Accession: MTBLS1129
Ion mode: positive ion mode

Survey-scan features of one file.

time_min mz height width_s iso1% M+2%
11.46 111.968 3.4e3 3 - -
11.47 257.975 8.5e3 7 - -
11.48 219.896 3.7e3 17 - -
11.50 362.890 2.6e4 3 - -
11.50 273.955 2.6e4 4 - -
11.50 88.953 2.2e4 1 - -
11.50 77.038 1.2e4 2 - -
11.50 188.920 1.0e4 2 - -
11.50 231.908 8.0e3 3 - -
11.50 280.097 7.2e3 1 - -
11.50 100.111 5.8e3 1 - -
11.50 216.951 3.2e3 1 - -
11.50 168.028 3.1e3 1 - -
11.51 169.048 3.2e3 4 - -
11.54 220.169 3.2e3 8 - -
11.54 273.951 2.4e4 3 - -
11.54 325.921 3.2e3 3 - -
11.56 236.939 4.4e3 12 - -
11.57 236.942 4.0e3 3 - -
11.57 254.997 4.4e3 4 - -
11.57 111.968 3.2e3 11 - -
11.59 155.980 3.5e3 7 - -
11.59 239.969 3.1e3 5 - -
11.60 219.008 4.6e3 3 - -
11.63 255.945 8.8e3 2 - -
11.65 255.942 9.5e3 20 - -
11.65 220.169 3.2e3 2 - -
11.67 272.933 3.3e3 7 - -
11.69 255.945 8.4e3 5 - -
11.70 274.965 4.0e3 2 - -
11.70 273.955 2.5e4 10 - -
11.70 231.907 3.4e3 8 - -
11.71 239.966 3.3e3 5 - -
11.72 219.005 4.6e3 2 - -
11.74 254.997 4.8e3 9 - -
11.75 273.951 2.6e4 2 - -
11.75 220.169 3.4e3 4 - -
11.76 220.166 3.4e3 3 - -
11.76 272.933 3.2e3 7 - -
11.79 255.000 4.5e3 2 - -
11.79 239.969 3.2e3 4 - -
11.81 257.975 1.1e4 2 - -
11.81 219.005 4.4e3 9 - -
11.85 145.001 4.9e3 44 - -
11.87 257.975 1.0e4 2 - -
11.87 220.169 3.7e3 11 - -
11.89 274.961 4.2e3 4 - -
11.94 220.166 3.4e3 4 - -
11.94 236.939 3.5e3 3 - -
